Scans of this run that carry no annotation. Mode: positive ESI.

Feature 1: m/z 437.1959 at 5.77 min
437.192:100 191.040:34 349.836:31 321.169:30 133.019:29 333.171:29 273.209:28 173.166:28 317.168:28 116.063:27 182.038:27 309.139:27 159.113:26 357.147:26 418.239:25 147.078:24 369.293:24 360.870:24 165.091:23 190.161:23 298.245:23 374.274:23 163.150:23 217.023:23 229.103:23 232.107:23 205.097:22 252.140:22

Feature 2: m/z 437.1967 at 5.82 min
437.191:100 358.137:16 326.912:15 141.087:15 193.026:14 194.878:14 213.167:14 155.978:14 200.934:14 206.116:14 292.205:14 354.350:14 418.768:14 143.993:14 288.891:14 417.336:13 342.868:13 151.115:13 335.019:12 170.019:12 177.003:12 237.137:12 294.144:12 314.170:12 116.968:12 332.195:12 393.186:12 419.277:12

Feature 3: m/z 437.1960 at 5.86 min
437.194:100 159.008:23 375.206:21 362.281:21 303.136:20 228.049:19 115.054:18 137.060:18 390.833:18 250.153:17 308.292:17 334.841:17 435.242:17 153.017:17 157.076:17 274.007:16 123.077:16 277.152:16 285.128:16 316.170:16 417.230:16 109.062:15 313.194:15 357.155:15 125.969:15 375.176:15 430.808:15 260.206:14

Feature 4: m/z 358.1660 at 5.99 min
293.057:100 275.055:80 156.033:70 119.093:67 237.046:66 201.047:65 277.140:65 147.030:62 313.152:62 263.065:60 311.069:60 192.048:58 237.088:58 287.195:58 137.131:56 219.010:56 217.041:55 261.077:55 151.032:54 195.103:54 260.990:54 300.228:54 199.048:52 358.164:52 131.004:51 197.057:51 99.056:50 204.115:50

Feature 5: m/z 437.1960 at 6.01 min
123.042:100 184.073:100 222.876:100 379.271:96 223.123:92 286.110:91 191.043:89 325.133:89 313.204:87 215.171:85 304.179:85 392.227:85 435.243:85 214.882:83 383.217:83 237.005:81 290.157:81 321.062:81 377.430:81 235.131:79 337.121:79 341.230:79 173.079:77 200.201:77 135.079:75 351.203:75 204.018:74 145.103:70

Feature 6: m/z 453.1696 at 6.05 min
184.068:100 293.055:59 208.043:57 147.117:53 425.869:51 241.104:49 420.260:49 109.101:48 236.182:48 311.073:47 354.024:47 218.911:46 277.135:46 327.063:46 135.076:45 191.147:45 237.100:45 104.108:44 347.249:44 394.228:44 327.146:42 341.233:42 345.064:42 451.212:42 153.039:41 197.112:41 413.271:41 441.205:41

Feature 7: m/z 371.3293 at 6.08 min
268.262:100 119.089:71 195.075:51 70.986:47 336.891:45 124.048:38 128.070:37 181.177:35 282.188:35 195.100:34 195.988:34 122.973:33 320.200:32 160.028:31 179.184:31 201.062:31 255.059:31 174.907:30 285.161:30 259.122:29 293.865:29 332.108:29 147.087:28 269.277:28 314.181:28 127.036:27 176.987:27 211.207:27

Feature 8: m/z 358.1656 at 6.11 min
196.111:100 358.166:93 228.056:80 156.036:76 269.133:71 121.059:63 340.224:62 194.090:59 277.135:56 162.079:55 278.134:54 229.061:53 191.041:52 160.046:50 320.927:50 141.923:49 131.082:48 179.067:48 147.028:47 257.146:46 159.998:45 113.058:44 129.086:44 185.015:44 221.112:44 229.085:44 229.115:44 263.043:44

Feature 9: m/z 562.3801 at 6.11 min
562.374:100 104.109:39 219.025:18 507.511:18 63.991:17 316.163:17 223.111:17 223.133:17 215.177:17 415.176:16 195.100:16 190.098:15 300.918:15 285.121:15 315.124:15 62.093:14 306.137:14 195.042:14 179.107:14 370.874:14 313.129:14 525.240:14 133.104:13 147.122:13 178.110:13 95.017:13 136.982:13 281.116:13

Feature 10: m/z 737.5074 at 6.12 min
737.505:100 275.128:14 137.064:11 469.234:11 558.859:11 123.042:9 277.129:9 570.788:9 692.330:9 445.216:8 136.059:8 339.062:8 644.202:8 46.018:8 199.026:8 437.200:8 500.554:8 533.266:8 652.177:8 283.078:7 440.224:7 636.481:7 390.267:7 245.052:7 279.097:7 423.232:7 596.249:7 257.114:7

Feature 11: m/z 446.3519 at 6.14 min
236.149:100 228.068:18 384.887:18 205.114:16 238.159:16 299.332:16 313.198:16 317.177:15 170.994:15 358.174:15 209.035:14 289.070:14 117.058:14 269.107:14 271.133:14 162.135:14 194.931:14 285.243:14 127.050:13 144.081:13 313.229:13 147.117:13 239.158:13 324.201:13 331.180:12 365.360:12 408.990:12 233.115:12

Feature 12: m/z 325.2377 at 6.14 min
107.087:100 175.046:49 184.084:46 230.962:39 184.130:38 123.082:38 164.115:38 120.953:37 129.048:37 137.101:35 211.019:35 282.908:35 136.010:34 199.852:34 98.983:33 272.914:33 131.087:32 135.113:32 173.129:32 250.103:32 132.088:31 174.137:31 125.130:30 135.083:30 147.112:30 191.183:30 136.122:29 194.076:29

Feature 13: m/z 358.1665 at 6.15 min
358.162:100 277.137:91 219.049:80 196.108:54 293.056:38 275.047:32 147.027:25 141.037:24 107.082:24 349.157:24 349.668:23 147.160:23 231.116:23 205.112:22 291.136:22 156.035:22 261.025:22 121.104:21 127.108:21 182.037:21 191.022:21 228.052:21 145.055:21 169.081:21 171.114:21 214.133:21 312.086:21 95.085:20

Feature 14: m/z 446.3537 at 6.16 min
236.148:100 428.337:30 285.243:23 237.156:17 184.971:16 296.076:16 175.049:15 162.074:15 270.162:15 149.018:13 232.963:13 101.022:13 213.077:13 230.064:13 430.341:13 114.968:12 275.124:12 277.142:12 131.004:12 133.085:12 169.094:12 205.119:12 293.141:12 190.999:11 339.937:11 345.168:11 427.250:11 156.137:11

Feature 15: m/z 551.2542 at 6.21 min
325.235:100 271.130:39 374.174:36 306.098:35 393.976:35 277.126:29 326.244:28 485.089:28 434.107:27 447.697:27 428.926:27 336.916:26 373.051:26 364.227:26 549.469:26 206.027:25 213.141:24 249.118:24 306.126:24 323.184:24 113.007:24 276.046:24 422.209:23 145.103:23 535.299:22 291.236:22 311.186:22 549.326:22

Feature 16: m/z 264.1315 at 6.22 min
98.986:100 226.945:45 130.999:44 150.050:43 156.038:36 193.109:36 131.086:34 242.962:34 140.924:33 149.012:33 143.094:32 191.073:32 179.099:31 109.041:30 115.024:30 110.008:29 117.069:29 173.009:29 244.938:28 175.044:28 97.024:26 130.085:26 134.942:25 166.919:25 262.251:25 225.078:25 251.086:25 131.976:24

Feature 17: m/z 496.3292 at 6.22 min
118.052:100 494.351:75 236.148:74 184.073:72 185.077:62 421.506:58 211.077:55 161.131:50 252.128:50 323.915:50 157.154:49 468.971:49 179.068:48 377.203:48 230.926:47 382.318:44 397.281:42 117.073:41 180.115:41 213.034:41 493.276:41 97.063:40 119.059:40 271.105:40 335.220:40 346.156:40 70.090:39 171.103:39

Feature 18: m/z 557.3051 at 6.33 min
313.269:100 239.234:56 104.108:42 240.235:40 317.176:39 95.085:36 242.286:36 190.999:33 237.215:31 421.224:31 311.263:29 305.179:29 271.148:28 272.762:27 167.120:27 499.222:26 137.134:25 277.173:25 309.204:25 349.199:25 222.220:25 97.026:24 314.274:24 178.101:24 407.172:24 554.369:24 273.134:23 305.214:23

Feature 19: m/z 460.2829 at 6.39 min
417.237:100 418.243:35 337.271:35 399.228:34 137.096:21 265.157:19 338.276:17 420.244:15 419.249:15 176.990:14 418.286:14 156.040:14 359.242:13 347.168:13 249.100:12 261.089:12 400.248:11 172.959:11 155.010:11 158.075:11 195.005:11 287.026:11 243.046:11 368.165:11 186.952:10 129.052:10 385.199:10 403.238:10

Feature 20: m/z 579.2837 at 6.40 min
353.266:100 354.277:35 295.022:20 331.151:19 104.104:18 576.404:18 347.667:17 140.987:17 385.059:17 407.271:17 577.351:17 263.998:16 335.205:16 388.107:16 204.004:15 361.198:15 488.233:15 185.860:14 219.110:14 289.155:14 230.989:14 347.239:14 577.390:14 576.245:14 334.233:13 362.327:13 379.234:13 215.183:13

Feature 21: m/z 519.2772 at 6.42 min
271.130:100 236.148:45 184.075:27 272.135:19 271.167:13 121.100:11 504.378:9 489.738:8 364.163:7 313.280:7 239.044:7 387.978:7 390.243:7 326.272:6 333.120:6 393.237:6 351.281:6 317.187:6 367.173:6 269.141:6 347.231:6 213.164:6 237.151:6 277.109:6 291.111:6 517.310:6 95.048:6 77.898:6

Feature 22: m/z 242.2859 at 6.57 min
136.930:100 118.923:59 154.942:46 158.934:44 165.027:32 123.081:28 156.092:28 120.934:26 128.955:26 171.103:26 192.960:26 144.909:25 176.978:25 119.085:24 127.059:24 161.958:24 131.088:23 139.959:23 180.136:23 227.101:23 125.090:22 160.038:22 157.998:22 173.989:22 156.941:21 186.093:21 167.040:20 103.944:19

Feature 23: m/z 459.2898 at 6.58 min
419.253:100 401.244:17 420.256:8 145.997:7 401.298:4 435.217:4 402.243:4 418.243:3 417.237:3 281.276:3 324.151:2 442.260:2 259.869:2 362.186:2 190.111:2 208.101:2 297.939:2 397.285:2 397.313:2 453.240:2 137.101:2 367.684:2 390.877:2 213.118:2 228.067:2 100.098:2 267.288:2 361.047:2

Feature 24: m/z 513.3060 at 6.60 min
513.301:100 435.214:24 271.133:13 233.081:12 312.163:10 179.971:10 453.281:10 274.148:9 123.119:9 214.990:9 351.192:9 123.040:9 325.155:9 345.157:9 119.085:8 151.147:8 213.051:8 228.275:8 142.072:8 265.136:8 289.155:8 201.134:8 381.241:8 458.939:8 104.104:7 213.100:7 243.086:7 256.148:7

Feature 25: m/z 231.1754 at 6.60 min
105.071:100 139.007:89 129.073:78 114.975:63 185.052:61 109.100:60 142.071:58 93.072:56 100.953:53 131.084:53 141.075:53 117.065:52 106.030:50 153.069:50 90.998:48 163.117:48 115.058:47 147.116:47 151.027:47 228.125:47 161.060:45 143.084:44 121.067:41 130.076:41 209.055:41 119.087:40 217.161:39 185.134:36

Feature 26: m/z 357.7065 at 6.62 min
105.070:100 261.106:69 245.227:68 205.196:67 252.175:67 343.248:67 115.077:65 147.117:65 140.015:63 131.084:59 171.064:59 113.091:58 167.068:56 212.975:56 216.985:56 185.104:55 259.115:55 292.161:55 339.169:55 179.114:54 293.121:54 133.101:53 194.992:53 356.166:53 152.119:50 315.173:50 125.132:49 247.128:49

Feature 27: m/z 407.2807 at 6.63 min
236.157:100 133.061:92 91.061:88 100.110:85 389.263:85 127.039:79 104.110:69 146.073:67 172.135:67 185.215:67 105.073:65 235.137:65 251.149:64 318.244:64 171.115:62 252.134:60 371.265:60 171.038:59 182.938:59 278.169:59 289.148:59 291.110:59 121.063:58 154.943:58 157.104:58 184.136:58 162.950:56 319.915:56

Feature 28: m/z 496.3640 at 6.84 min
116.108:100 236.153:49 104.106:36 409.296:34 184.079:33 249.114:32 266.144:29 205.062:28 410.286:28 156.145:26 213.077:25 204.063:24 273.143:24 144.104:23 151.041:23 196.152:23 446.767:23 411.307:22 197.121:21 123.121:21 305.201:21 460.770:21 304.888:20 167.148:20 195.056:20 322.151:20 191.178:20 332.264:20

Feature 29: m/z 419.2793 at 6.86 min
419.274:100 321.140:15 293.134:14 155.068:9 146.980:7 290.154:7 266.988:7 144.983:7 227.962:7 328.895:7 417.230:7 286.086:6 301.132:6 221.054:6 153.128:6 174.081:6 157.084:6 261.144:6 303.142:6 301.194:6 142.084:6 265.183:6 416.734:6 172.117:6 279.197:6 176.030:6 372.217:6 167.087:5

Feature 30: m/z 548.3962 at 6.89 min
548.396:100 236.147:76 273.144:63 530.385:41 274.147:38 301.143:24 104.108:19 271.132:19 301.104:19 291.231:16 531.395:16 297.148:16 297.176:15 286.302:14 270.155:14 289.117:13 396.104:13 298.192:13 184.069:12 299.201:12 389.151:12 164.914:11 271.030:11 281.987:11 418.312:11 201.168:11 301.273:11 270.318:11

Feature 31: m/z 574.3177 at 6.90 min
389.303:100 390.307:80 173.024:74 186.013:69 391.328:62 321.240:55 297.254:53 311.165:53 327.136:46 158.995:45 184.072:44 315.273:44 572.362:41 177.157:40 335.216:36 554.374:36 111.081:35 285.153:35 293.060:34 155.013:31 233.148:31 297.200:31 441.109:31 205.117:30 292.229:30 120.097:30 132.088:30 203.181:30

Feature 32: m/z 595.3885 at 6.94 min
595.381:100 311.158:20 349.181:19 301.109:17 333.142:17 146.104:16 243.129:16 348.197:15 336.200:15 342.186:15 347.174:15 168.114:15 273.147:15 327.200:15 449.277:15 345.173:14 379.207:14 350.179:13 227.175:13 346.278:13 416.738:13 530.328:13 343.226:13 543.267:13 171.116:13 269.012:13 397.253:13 577.133:13

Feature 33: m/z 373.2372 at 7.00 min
256.883:100 150.103:96 116.054:93 221.093:93 104.997:88 129.068:84 145.989:84 213.030:84 339.881:84 93.068:80 187.990:80 317.179:80 120.089:79 141.124:79 251.100:79 175.030:77 253.120:77 259.128:77 268.261:77 335.211:77 193.083:75 299.128:75 177.074:73 133.030:71 142.078:71 109.101:70 172.975:70 183.037:68

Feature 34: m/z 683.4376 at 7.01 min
683.431:100 333.148:24 383.033:13 171.074:12 273.133:12 176.114:12 583.254:11 189.130:10 420.206:10 435.288:10 389.209:10 433.238:10 446.412:10 461.337:10 384.952:10 395.212:10 183.118:10 223.155:10 362.234:10 377.228:10 413.275:10 431.120:10 623.221:10 354.773:9 373.219:9 387.220:9 546.364:9 333.250:9

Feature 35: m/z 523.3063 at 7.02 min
273.144:100 274.147:23 270.314:18 184.071:14 271.130:13 341.304:11 521.330:9 354.305:6 436.316:6 351.295:5 272.139:5 286.307:5 144.106:4 155.843:4 272.976:4 273.193:4 276.234:4 107.057:4 271.320:4 435.306:4 105.065:4 119.089:4 251.151:4 252.177:4 105.083:3 264.001:3 339.287:3 139.070:3

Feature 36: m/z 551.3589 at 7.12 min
551.354:100 301.141:29 299.161:18 273.145:13 236.151:7 274.144:5 207.997:5 342.303:4 297.186:4 302.142:4 463.248:4 237.170:3 270.317:3 282.177:3 303.148:3 121.063:3 185.084:3 350.650:3 123.040:3 346.933:3 473.359:3 200.093:2 549.570:2 270.178:2 396.844:2 271.160:2 259.169:2 156.098:2

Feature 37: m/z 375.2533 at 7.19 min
373.218:100 173.130:94 152.097:90 151.049:76 129.075:75 156.979:65 105.069:64 193.059:64 203.143:64 283.031:64 187.118:62 188.075:61 267.216:61 305.127:61 319.178:61 106.008:60 125.875:60 183.113:60 248.164:60 244.074:58 317.164:58 155.084:57 193.079:57 202.055:57 249.147:57 273.098:57 287.131:57 131.013:56

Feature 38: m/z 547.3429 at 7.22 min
297.145:100 299.163:81 273.146:70 297.179:54 461.265:18 487.282:15 274.149:11 298.153:11 298.179:11 341.312:10 404.238:9 300.171:9 275.138:8 104.105:8 275.142:7 315.131:7 58.887:6 303.170:6 545.373:6 271.132:6 274.784:6 295.916:6 265.151:6 297.723:6 482.288:6 301.169:6 301.224:6 352.233:5

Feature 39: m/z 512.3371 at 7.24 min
155.012:100 167.981:98 263.122:67 452.264:66 327.323:53 261.122:52 273.146:49 509.326:49 235.131:44 273.227:44 236.150:44 439.231:43 451.254:43 237.146:40 105.073:40 128.147:40 216.978:40 265.116:40 341.172:39 417.275:38 91.099:37 261.241:37 265.180:37 117.089:36 179.105:36 186.999:36 194.078:36 207.097:36

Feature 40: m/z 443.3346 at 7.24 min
443.339:100 346.249:52 251.184:51 118.972:48 172.083:48 170.014:47 163.115:46 209.162:45 99.082:44 143.089:44 119.089:43 209.133:43 218.942:43 165.165:42 191.076:42 223.091:42 411.801:42 233.191:41 195.108:40 285.162:40 346.879:40 357.204:40 401.175:40 165.068:39 190.977:39 211.105:39 231.156:39 296.155:39

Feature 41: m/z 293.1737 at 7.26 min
136.931:100 154.942:61 172.949:42 192.954:37 99.046:28 124.097:28 159.113:28 180.101:28 145.096:25 147.112:25 234.110:25 158.061:25 132.086:24 138.937:24 224.245:24 135.862:24 164.143:24 271.053:23 102.045:22 197.129:22 210.964:22 102.925:21 244.140:21 118.077:20 118.918:20 137.096:20 214.914:20 166.064:19

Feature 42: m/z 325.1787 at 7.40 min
104.108:100 119.085:70 184.070:53 252.955:45 175.004:40 201.954:38 146.974:37 208.006:36 239.990:34 124.999:33 283.970:33 170.927:31 254.954:31 105.071:30 136.936:30 182.995:30 104.056:29 117.067:29 210.967:29 226.939:29 240.036:29 233.912:28 272.973:28 97.063:28 237.993:28 185.077:27 256.951:27 216.862:26

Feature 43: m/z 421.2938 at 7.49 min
403.280:100 404.289:48 419.284:42 385.275:25 359.857:22 214.999:21 248.136:20 202.985:20 304.283:19 335.242:19 270.175:18 104.113:17 186.099:17 332.186:17 290.056:17 238.113:17 360.220:16 302.152:16 310.116:16 402.260:16 131.079:15 170.014:15 195.095:15 267.125:15 321.223:15 277.136:15 278.184:15 293.139:15

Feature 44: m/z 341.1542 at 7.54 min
131.083:100 145.100:77 156.107:66 157.102:66 105.072:54 302.210:50 213.170:49 245.230:49 225.038:47 137.093:45 143.087:45 240.030:45 263.071:45 233.072:41 299.128:41 94.883:40 111.082:40 121.104:39 122.101:39 95.106:39 119.083:39 144.086:39 161.133:39 322.315:39 109.099:37 117.067:37 167.988:37 169.101:36

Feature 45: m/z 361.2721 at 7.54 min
179.142:100 361.270:61 131.002:44 237.045:43 123.078:41 197.134:41 162.026:38 93.070:36 249.131:35 117.074:34 273.163:33 359.377:33 106.091:33 146.104:33 155.084:32 245.014:32 133.101:31 315.204:31 344.225:30 107.088:30 159.118:30 179.034:30 233.063:29 325.140:29 292.225:28 326.383:28 128.061:27 307.217:27

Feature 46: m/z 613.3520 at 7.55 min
325.176:100 533.177:48 311.159:41 611.360:34 309.136:32 277.181:30 149.093:29 485.317:27 550.183:26 433.244:26 379.230:24 275.147:24 307.147:24 551.182:23 187.083:23 196.138:23 264.150:23 317.200:23 324.875:23 175.075:22 395.209:22 132.084:21 447.301:21 117.090:21 121.104:21 254.113:21 560.364:21 123.050:21

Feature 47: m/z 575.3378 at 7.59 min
299.161:100 300.164:21 325.176:19 301.139:4 273.146:4 302.210:4 301.171:3 349.159:3 361.284:3 104.108:2 105.073:2 517.410:2 320.196:2 404.262:2 117.106:2 202.007:2 299.065:2 335.260:2 297.177:2 301.205:2 277.181:2 302.145:2 159.118:2 323.191:2 461.309:2 194.126:2 273.121:2 424.847:2

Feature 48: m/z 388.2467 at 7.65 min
162.031:100 190.993:100 245.064:94 276.192:91 253.102:89 261.113:89 283.903:89 128.984:85 285.114:85 312.321:85 123.117:81 186.137:80 172.975:78 185.050:78 273.151:76 137.059:74 265.112:74 266.144:74 298.833:74 170.923:72 243.102:72 262.171:72 294.332:72 161.055:70 284.839:70 386.392:70 146.100:69 203.021:69

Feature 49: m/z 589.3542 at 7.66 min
325.177:100 326.179:39 286.310:37 287.161:25 288.163:16 291.229:15 361.153:13 587.469:13 213.946:12 587.236:12 218.165:11 326.223:11 587.366:11 108.083:11 213.117:11 289.145:11 453.141:11 507.819:11 405.231:10 457.316:10 321.169:10 327.175:10 437.234:10 296.268:10 373.231:10 442.708:10 567.122:10 278.097:10

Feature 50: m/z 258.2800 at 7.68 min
128.066:100 212.253:52 110.978:43 236.947:43 256.260:42 102.089:41 160.111:39 137.096:38 201.202:38 107.020:37 205.025:37 158.153:36 188.985:36 200.001:36 200.911:36 105.073:33 214.048:33 107.084:32 115.051:25 214.168:23 170.107:22 226.100:21 185.117:18 254.954:18 96.089:10

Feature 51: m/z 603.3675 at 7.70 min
325.176:100 301.175:25 302.211:24 326.180:19 207.114:8 596.651:7 299.166:7 304.227:7 103.073:7 309.180:7 325.226:7 302.129:6 165.078:6 181.102:6 305.096:6 161.128:6 213.158:6 261.138:6 298.681:6 373.685:6 153.125:6 303.217:6 494.325:5 156.105:5 105.069:5 223.144:5 225.155:5 270.201:5

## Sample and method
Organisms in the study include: Acropora, Porites
MS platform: maXis
Preparation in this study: Tissue discs extracted in 70% methanol/30% water; Bruker maXis qTOF, water-acetonitrile gradient with 0.1% formic acid, 0.5 ml/min, positive mode data-dependent MS/MS.
Setting: Malden island
Extract: 70% methanol
Transect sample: C
Method: maXis qTOF positive mode
Material: coral or algae tissue disc
Title: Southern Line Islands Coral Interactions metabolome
